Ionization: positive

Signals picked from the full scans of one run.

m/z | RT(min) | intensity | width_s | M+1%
446.894 | 0.33 | 4.0e3 | 2 | -
292.848 | 0.33 | 2.2e4 | 1 | -
646.767 | 0.33 | 2.1e4 | 1 | -
124.922 | 0.33 | 2.0e4 | 1 | -
512.787 | 0.33 | 2.0e4 | 1 | -
390.950 | 0.33 | 1.9e4 | 1 | -
306.987 | 0.33 | 1.8e4 | 1 | -
376.975 | 0.33 | 1.5e4 | 1 | -
662.739 | 0.33 | 1.3e4 | 1 | -
260.899 | 0.33 | 1.3e4 | 1 | -
367.963 | 0.33 | 9.7e3 | 1 | -
326.888 | 0.33 | 8.1e3 | 1 | -
233.987 | 0.33 | 7.6e3 | 2 | -
612.889 | 0.33 | 7.6e3 | 1 | -
319.020 | 0.33 | 7.2e3 | 1 | -
197.100 | 0.33 | 7.2e3 | 2 | -
200.042 | 0.33 | 7.1e3 | 2 | -
371.035 | 0.33 | 6.4e3 | 1 | -
106.950 | 0.33 | 5.2e3 | 1 | -
392.950 | 0.33 | 4.9e3 | 2 | -
511.796 | 0.33 | 4.2e3 | 1 | -
308.984 | 0.33 | 3.5e3 | 2 | -
402.982 | 0.34 | 1.6e4 | 1 | -
179.091 | 0.34 | 4.6e3 | 2 | -
203.933 | 0.34 | 1.3e4 | 1 | -
180.904 | 0.34 | 8.8e3 | 1 | -
214.850 | 0.34 | 8.2e3 | 1 | -
300.972 | 0.34 | 6.6e3 | 2 | -
198.876 | 0.34 | 4.0e3 | 1 | -
364.906 | 0.35 | 2.2e4 | 2 | -
174.113 | 0.35 | 2.1e4 | 3 | -
162.954 | 0.35 | 1.8e4 | 2 | -
192.123 | 0.35 | 1.7e4 | 3 | -
278.987 | 0.35 | 1.5e4 | 2 | -
380.914 | 0.35 | 6.2e3 | 1 | -
185.959 | 0.35 | 1.8e4 | 2 | -
137.071 | 0.35 | 1.6e4 | 2 | -
385.006 | 0.35 | 1.3e4 | 1 | -
290.149 | 0.35 | 1.3e4 | 1 | -
169.985 | 0.35 | 1.2e4 | 2 | -
263.015 | 0.35 | 1.2e4 | 2 | -
479.961 | 0.35 | 8.1e3 | 1 | -
374.098 | 0.35 | 6.8e3 | 1 | -
350.931 | 0.35 | 6.5e3 | 1 | -
157.108 | 0.35 | 6.3e3 | 2 | -
341.989 | 0.35 | 4.9e3 | 2 | -
399.148 | 0.35 | 4.3e3 | 1 | -
504.965 | 0.35 | 3.6e3 | 2 | -
441.853 | 0.35 | 3.5e3 | 2 | -
329.087 | 0.35 | 3.4e3 | 2 | -
304.992 | 0.35 | 3.2e3 | 2 | -
170.092 | 0.35 | 3.2e3 | 2 | -
381.080 | 0.35 | 3.2e3 | 2 | -
124.999 | 0.36 | 1.6e4 | 1 | -
527.081 | 0.36 | 8.3e3 | 2 | -
414.005 | 0.36 | 7.7e3 | 2 | -
402.966 | 0.36 | 4.8e3 | 2 | -
347.036 | 0.36 | 4.3e3 | 1 | -
86.096 | 0.36 | 4.0e3 | 1 | -
336.950 | 0.36 | 3.9e3 | 3 | -
221.187 | 0.36 | 3.9e3 | 2 | -
373.035 | 0.36 | 3.2e3 | 2 | -
126.021 | 0.36 | 1.5e4 | 2 | -
298.996 | 0.36 | 1.2e4 | 2 | -
511.101 | 0.36 | 8.7e3 | 2 | -
113.069 | 0.36 | 8.7e3 | 2 | -
311.022 | 0.36 | 7.8e3 | 2 | -
409.003 | 0.36 | 7.4e3 | 1 | -
255.065 | 0.36 | 6.2e3 | 3 | -
304.161 | 0.36 | 6.0e3 | 3 | -
320.977 | 0.36 | 5.4e3 | 3 | -
115.086 | 0.36 | 4.8e3 | 1 | -
362.011 | 0.36 | 4.5e3 | 2 | -
335.075 | 0.36 | 4.0e3 | 2 | -
446.905 | 0.36 | 3.2e3 | 2 | -
312.030 | 0.36 | 2.9e3 | 1 | -
344.087 | 0.37 | 1.9e4 | 2 | -
114.065 | 0.37 | 1.3e4 | 2 | -
283.020 | 0.37 | 1.1e4 | 2 | -
295.134 | 0.37 | 8.6e3 | 2 | -
340.023 | 0.37 | 7.7e3 | 3 | -
254.069 | 0.37 | 3.4e3 | 2 | -
359.924 | 0.37 | 3.4e3 | 3 | -
285.013 | 0.37 | 3.0e3 | 2 | -
433.207 | 0.37 | 3.0e3 | 2 | -
274.093 | 0.37 | 2.0e4 | 3 | -
746.221 | 0.37 | 1.3e4 | 2 | 26
287.246 | 0.37 | 1.3e4 | 2 | -
120.100 | 0.37 | 1.0e4 | 3 | -
381.966 | 0.37 | 8.7e3 | 2 | -
158.128 | 0.37 | 5.9e3 | 2 | -
83.059 | 0.37 | 5.0e3 | 2 | -
310.115 | 0.37 | 4.8e3 | 2 | -
80.972 | 0.37 | 4.4e3 | 2 | -
333.181 | 0.37 | 3.7e3 | 3 | -
194.152 | 0.37 | 3.1e3 | 2 | -
174.898 | 0.37 | 3.1e3 | 2 | -
435.837 | 0.37 | 2.9e3 | 2 | -
397.886 | 0.37 | 2.9e3 | 3 | -
332.097 | 0.38 | 2.0e4 | 2 | -
260.053 | 0.38 | 1.3e4 | 2 | -
730.248 | 0.38 | 1.1e4 | 2 | 29
138.054 | 0.38 | 1.0e4 | 2 | -
584.168 | 0.38 | 8.0e3 | 2 | -
370.072 | 0.38 | 7.3e3 | 2 | -
568.188 | 0.38 | 6.0e3 | 2 | -
471.018 | 0.38 | 5.7e3 | 2 | -
433.061 | 0.38 | 3.7e3 | 3 | -
386.027 | 0.38 | 3.2e3 | 3 | -
414.814 | 0.38 | 3.1e3 | 2 | -
370.842 | 0.38 | 3.1e3 | 4 | -
455.043 | 0.38 | 3.1e3 | 2 | -
392.826 | 0.38 | 3.0e3 | 3 | -
228.978 | 0.38 | 1.9e4 | 2 | -
415.052 | 0.38 | 1.3e4 | 3 | -
317.195 | 0.38 | 9.8e3 | 2 | -
422.109 | 0.38 | 8.3e3 | 2 | -
689.219 | 0.38 | 7.4e3 | 1 | -
326.957 | 0.38 | 5.6e3 | 2 | -
70.064 | 0.38 | 4.9e3 | 2 | -
329.196 | 0.38 | 4.9e3 | 2 | -
177.007 | 0.38 | 3.7e3 | 2 | -
213.003 | 0.38 | 3.4e3 | 2 | -
358.022 | 0.38 | 2.9e3 | 2 | -
362.017 | 0.39 | 2.1e4 | 1 | -
194.047 | 0.39 | 1.8e4 | 2 | 8
403.089 | 0.39 | 1.5e4 | 2 | -
247.044 | 0.39 | 1.5e4 | 3 | -
705.191 | 0.39 | 1.0e4 | 2 | 27
431.047 | 0.39 | 8.9e3 | 3 | -
230.097 | 0.39 | 7.8e3 | 1 | -
231.098 | 0.39 | 7.0e3 | 2 | -
374.218 | 0.39 | 7.0e3 | 2 | -
314.088 | 0.39 | 6.6e3 | 3 | -
409.016 | 0.39 | 6.3e3 | 2 | -
345.217 | 0.39 | 6.0e3 | 2 | -
363.189 | 0.39 | 5.0e3 | 2 | -
384.000 | 0.39 | 4.8e3 | 1 | -
293.116 | 0.39 | 4.7e3 | 2 | -
375.221 | 0.39 | 4.6e3 | 2 | -
406.140 | 0.39 | 4.2e3 | 3 | -
399.975 | 0.39 | 3.9e3 | 2 | -
343.212 | 0.39 | 3.6e3 | 1 | -
453.019 | 0.39 | 3.5e3 | 2 | -
311.975 | 0.39 | 3.2e3 | 2 | -
362.186 | 0.39 | 3.0e3 | 2 | -
112.049 | 0.40 | 2.2e4 | 2 | -
238.039 | 0.40 | 1.9e4 | 2 | -
361.187 | 0.40 | 1.9e4 | 2 | -
324.061 | 0.40 | 1.7e4 | 1 | -
346.043 | 0.40 | 1.6e4 | 2 | -
136.062 | 0.40 | 1.6e4 | 2 | -
228.081 | 0.40 | 1.5e4 | 1 | -
188.128 | 0.40 | 1.4e4 | 2 | -
176.038 | 0.40 | 1.4e4 | 1 | -
330.061 | 0.40 | 9.0e3 | 1 | -
187.108 | 0.40 | 6.7e3 | 2 | -
365.025 | 0.40 | 6.4e3 | 2 | -
234.911 | 0.40 | 6.3e3 | 3 | -
173.092 | 0.40 | 6.3e3 | 2 | -
152.056 | 0.40 | 5.4e3 | 2 | -
332.885 | 0.40 | 5.3e3 | 3 | -
139.050 | 0.40 | 4.4e3 | 2 | -
653.110 | 0.40 | 3.9e3 | 2 | -
293.945 | 0.40 | 3.0e3 | 3 | -
125.069 | 0.40 | 3.0e3 | 1 | -
123.054 | 0.40 | 2.9e3 | 2 | -
186.111 | 0.40 | 1.1e4 | 2 | -
275.936 | 0.40 | 8.4e3 | 4 | -
172.133 | 0.40 | 8.0e3 | 2 | -
189.126 | 0.40 | 7.5e3 | 2 | -
234.908 | 0.40 | 6.3e3 | 6 | -
348.201 | 0.40 | 5.9e3 | 1 | -
192.161 | 0.40 | 5.5e3 | 1 | -
207.986 | 0.40 | 5.0e3 | 10 | -
405.205 | 0.40 | 4.3e3 | 2 | -
252.919 | 0.40 | 3.0e3 | 2 | -
100.020 | 0.41 | 1.9e4 | 2 | -
192.032 | 0.41 | 8.3e3 | 1 | -
261.951 | 0.41 | 3.2e3 | 4 | -
368.930 | 0.41 | 5.0e3 | 6 | -
154.941 | 0.41 | 3.4e3 | 3 | -
316.995 | 0.42 | 6.6e3 | 8 | -
223.962 | 0.42 | 4.8e3 | 3 | -
297.991 | 0.42 | 3.9e3 | 5 | -
270.952 | 0.42 | 1.8e4 | 7 | -
176.121 | 0.42 | 6.6e3 | 5 | -
229.155 | 0.42 | 6.1e3 | 3 | -
179.990 | 0.42 | 5.0e3 | 10 | -
147.112 | 0.42 | 4.9e3 | 7 | -
406.882 | 0.42 | 4.8e3 | 4 | -
306.997 | 0.43 | 5.6e3 | 3 | -
161.979 | 0.43 | 1.0e4 | 4 | -
130.525 | 0.43 | 3.4e3 | 8 | -
233.915 | 0.43 | 3.1e3 | 4 | -
139.531 | 0.44 | 3.7e3 | 8 | -
193.931 | 0.44 | 9.7e3 | 9 | -
292.200 | 0.44 | 4.3e3 | 4 | -
218.151 | 0.45 | 4.1e3 | 4 | 19
195.968 | 0.45 | 2.1e4 | 10 | -
431.046 | 0.46 | 7.8e3 | 5 | -
169.036 | 0.46 | 4.9e3 | 5 | -
139.988 | 0.46 | 3.0e3 | 5 | -
307.000 | 0.47 | 9.7e3 | 3 | -
353.042 | 0.47 | 3.6e3 | 5 | -
218.983 | 0.48 | 1.6e4 | 7 | -
172.976 | 0.48 | 1.0e4 | 6 | -
232.013 | 0.48 | 7.9e3 | 3 | -
442.922 | 0.48 | 3.1e3 | 3 | -
128.950 | 0.49 | 1.4e4 | 8 | -
123.040 | 0.50 | 4.2e3 | 6 | -
142.974 | 0.51 | 5.6e3 | 6 | -
176.036 | 0.51 | 3.5e3 | 2 | -
111.009 | 0.51 | 3.3e3 | 7 | -
266.888 | 0.51 | 2.9e3 | 3 | -
236.073 | 0.51 | 1.3e4 | 7 | -
156.042 | 0.51 | 8.0e3 | 4 | -
159.968 | 0.52 | 5.5e3 | 5 | -
298.043 | 0.52 | 4.1e3 | 5 | -
188.129 | 0.52 | 3.7e3 | 4 | -
160.986 | 0.52 | 3.5e3 | 5 | -
139.017 | 0.52 | 3.2e3 | 5 | -
141.000 | 0.52 | 1.8e4 | 2 | -
77.038 | 0.52 | 1.7e4 | 1 | -
151.033 | 0.52 | 9.1e3 | 1 | -
375.212 | 0.52 | 7.2e3 | 2 | -
160.133 | 0.53 | 1.2e4 | 2 | -
152.056 | 0.53 | 5.9e3 | 2 | -
167.012 | 0.53 | 4.5e3 | 7 | -
139.986 | 0.53 | 3.7e3 | 4 | -
202.038 | 0.53 | 1.0e4 | 2 | -
136.062 | 0.53 | 7.5e3 | 2 | -
653.100 | 0.53 | 3.8e3 | 1 | -
189.125 | 0.54 | 9.3e3 | 2 | -
150.983 | 0.54 | 7.3e3 | 1 | -
390.986 | 0.54 | 6.7e3 | 2 | -
181.008 | 0.54 | 5.7e3 | 2 | -
328.067 | 0.54 | 4.2e3 | 2 | -
96.508 | 0.54 | 3.3e3 | 1 | -
273.653 | 0.54 | 2.9e3 | 2 | -
105.513 | 0.54 | 2.9e3 | 2 | -
371.114 | 0.54 | 2.2e4 | 1 | -
100.022 | 0.54 | 1.8e4 | 2 | -
263.005 | 0.54 | 1.7e4 | 1 | -
361.185 | 0.54 | 1.3e4 | 2 | -
186.112 | 0.54 | 1.2e4 | 2 | -
192.009 | 0.54 | 1.2e4 | 1 | -
139.050 | 0.54 | 9.9e3 | 1 | -
368.991 | 0.54 | 9.6e3 | 2 | -
228.081 | 0.54 | 9.4e3 | 2 | -
331.047 | 0.54 | 9.3e3 | 2 | -
346.038 | 0.54 | 9.3e3 | 2 | -
210.019 | 0.54 | 9.1e3 | 2 | -
172.133 | 0.54 | 7.3e3 | 1 | -
362.011 | 0.54 | 7.3e3 | 3 | -
431.041 | 0.54 | 6.2e3 | 2 | -
415.048 | 0.54 | 5.9e3 | 3 | -
376.933 | 0.54 | 5.8e3 | 1 | -
392.130 | 0.54 | 4.7e3 | 2 | -
474.029 | 0.54 | 4.6e3 | 2 | -
459.983 | 0.54 | 3.9e3 | 1 | -
177.547 | 0.54 | 3.6e3 | 2 | -
324.059 | 0.55 | 2.0e4 | 2 | -
203.142 | 0.55 | 1.9e4 | 2 | -
319.007 | 0.55 | 4.8e3 | 1 | -
267.059 | 0.55 | 4.5e3 | 2 | -
161.011 | 0.55 | 3.2e3 | 3 | -
128.986 | 0.55 | 2.2e4 | 2 | -
309.049 | 0.55 | 1.8e4 | 2 | 8
236.070 | 0.55 | 1.5e4 | 3 | -
173.011 | 0.55 | 8.6e3 | 2 | -
154.035 | 0.55 | 7.0e3 | 3 | -
244.971 | 0.55 | 5.5e3 | 3 | -
210.983 | 0.55 | 4.4e3 | 3 | -
146.996 | 0.55 | 4.4e3 | 2 | -
304.960 | 0.55 | 3.1e3 | 2 | -
136.025 | 0.56 | 1.8e4 | 2 | -
236.073 | 0.56 | 1.4e4 | 3 | -
297.014 | 0.56 | 9.5e3 | 2 | -
252.988 | 0.56 | 7.2e3 | 3 | -
316.990 | 0.56 | 5.7e3 | 3 | -
185.028 | 0.56 | 4.5e3 | 1 | -
315.023 | 0.56 | 4.4e3 | 2 | -
293.071 | 0.56 | 4.1e3 | 2 | -
180.542 | 0.56 | 3.6e3 | 3 | -
343.022 | 0.56 | 3.1e3 | 2 | -
353.012 | 0.56 | 3.0e3 | 2 | -
96.960 | 0.56 | 2.9e3 | 10 | -
346.997 | 0.56 | 1.7e4 | 2 | -
393.000 | 0.56 | 5.8e3 | 2 | -
158.505 | 0.56 | 4.6e3 | 3 | -
183.007 | 0.56 | 4.4e3 | 3 | -
174.002 | 0.56 | 3.9e3 | 2 | -
365.006 | 0.56 | 3.7e3 | 2 | -
354.941 | 0.56 | 3.6e3 | 3 | -
459.008 | 0.56 | 3.3e3 | 2 | -
167.510 | 0.56 | 3.2e3 | 3 | -
302.971 | 0.57 | 8.0e3 | 3 | -
285.981 | 0.57 | 5.2e3 | 2 | -
337.053 | 0.57 | 4.1e3 | 2 | -
96.044 | 0.57 | 8.3e3 | 2 | -
249.046 | 0.57 | 5.1e3 | 3 | -
80.049 | 0.57 | 3.7e3 | 2 | -
406.148 | 0.57 | 3.1e3 | 3 | -
135.028 | 0.58 | 6.3e3 | 2 | -
87.026 | 0.58 | 3.9e3 | 3 | -
313.053 | 0.59 | 8.5e3 | 3 | -
283.034 | 0.59 | 4.9e3 | 2 | -
439.010 | 0.59 | 3.6e3 | 3 | 26
422.015 | 0.59 | 3.0e3 | 2 | -
393.016 | 0.59 | 4.3e3 | 2 | -
323.030 | 0.59 | 3.5e3 | 3 | -
160.029 | 0.60 | 9.8e3 | 3 | -
401.062 | 0.60 | 9.7e3 | 2 | -
288.029 | 0.60 | 8.7e3 | 2 | -
224.039 | 0.60 | 8.0e3 | 2 | -
300.005 | 0.60 | 7.3e3 | 2 | -
206.021 | 0.60 | 6.5e3 | 2 | -
216.017 | 0.60 | 5.9e3 | 2 | -
347.007 | 0.60 | 5.8e3 | 1 | -
207.020 | 0.60 | 4.8e3 | 3 | -
256.990 | 0.60 | 4.7e3 | 2 | -
317.537 | 0.60 | 4.2e3 | 2 | -
329.040 | 0.60 | 3.7e3 | 2 | -
290.974 | 0.60 | 3.7e3 | 3 | -
165.025 | 0.60 | 3.5e3 | 2 | -
322.045 | 0.60 | 3.2e3 | 3 | -
316.010 | 0.60 | 2.9e3 | 1 | -
156.020 | 0.60 | 1.6e4 | 2 | 16
295.061 | 0.60 | 1.5e4 | 4 | 17
120.019 | 0.60 | 1.3e4 | 3 | -
138.671 | 0.60 | 1.3e4 | 2 | -
292.000 | 0.60 | 9.3e3 | 2 | 25
341.058 | 0.60 | 9.0e3 | 2 | 31
94.040 | 0.60 | 7.6e3 | 3 | -
327.002 | 0.60 | 6.8e3 | 2 | -
208.977 | 0.60 | 4.8e3 | 3 | -
256.994 | 0.60 | 4.6e3 | 3 | -
360.015 | 0.60 | 4.2e3 | 1 | -
177.026 | 0.60 | 3.9e3 | 4 | -
394.982 | 0.60 | 3.2e3 | 3 | -
288.937 | 0.60 | 2.9e3 | 2 | -
117.519 | 0.61 | 1.1e4 | 3 | -
108.513 | 0.61 | 9.6e3 | 3 | -
358.046 | 0.61 | 8.6e3 | 3 | -
247.141 | 0.61 | 8.0e3 | 3 | -
499.028 | 0.61 | 6.3e3 | 3 | -
87.999 | 0.61 | 5.1e3 | 3 | -
253.972 | 0.61 | 3.2e3 | 2 | -
280.037 | 0.61 | 2.8e3 | 2 | -
126.524 | 0.61 | 3.2e3 | 3 | -
206.138 | 0.62 | 1.3e4 | 3 | -
347.023 | 0.63 | 5.2e3 | 3 | -
128.951 | 0.63 | 1.7e4 | 320 | -
404.014 | 0.63 | 5.6e3 | 3 | -
258.946 | 0.63 | 5.1e3 | 5 | -
166.072 | 0.63 | 4.7e3 | 3 | -
118.122 | 0.63 | 3.7e3 | 3 | -
213.014 | 0.63 | 3.1e3 | 5 | -
422.025 | 0.63 | 2.9e3 | 3 | -
218.980 | 0.64 | 4.6e3 | 6 | -
273.955 | 0.64 | 2.9e3 | 3 | -
110.008 | 0.64 | 2.1e4 | 2 | -
203.033 | 0.64 | 3.2e3 | 3 | -
205.101 | 0.65 | 1.1e4 | 5 | -
203.150 | 0.65 | 4.5e3 | 6 | -
150.077 | 0.67 | 9.7e3 | 3 | -
265.973 | 0.67 | 6.1e3 | 5 | -
288.962 | 0.67 | 6.8e3 | 5 | -
304.038 | 0.67 | 5.2e3 | 4 | -
510.014 | 0.67 | 5.1e3 | 3 | -
405.209 | 0.67 | 3.4e3 | 3 | -
232.013 | 0.68 | 1.9e4 | 4 | -
273.041 | 0.68 | 1.5e4 | 4 | -
258.031 | 0.68 | 1.2e4 | 4 | -
338.045 | 0.68 | 8.1e3 | 3 | -
395.012 | 0.68 | 7.9e3 | 3 | -
455.945 | 0.68 | 5.9e3 | 3 | -
181.027 | 0.68 | 5.0e3 | 3 | -
325.005 | 0.68 | 3.8e3 | 5 | -
283.981 | 0.68 | 3.6e3 | 3 | -
118.085 | 0.68 | 3.3e3 | 2 | -
361.036 | 0.68 | 3.2e3 | 3 | -
492.036 | 0.68 | 3.2e3 | 4 | -
343.041 | 0.68 | 1.7e4 | 3 | -
426.081 | 0.68 | 1.6e4 | 3 | 28
167.996 | 0.68 | 1.5e4 | 4 | -
84.044 | 0.68 | 1.5e4 | 4 | -
273.038 | 0.68 | 1.5e4 | 3 | -
227.035 | 0.68 | 1.5e4 | 3 | -
209.022 | 0.68 | 1.3e4 | 4 | 9
366.033 | 0.68 | 1.1e4 | 3 | 23
449.070 | 0.68 | 1.1e4 | 3 | 24
315.049 | 0.68 | 9.8e3 | 3 | -
198.024 | 0.68 | 9.3e3 | 4 | -
327.066 | 0.68 | 9.1e3 | 3 | 24
269.529 | 0.68 | 8.9e3 | 3 | 47
338.040 | 0.68 | 7.1e3 | 2 | -
91.018 | 0.68 | 6.3e3 | 4 | -
464.029 | 0.68 | 6.1e3 | 3 | 25
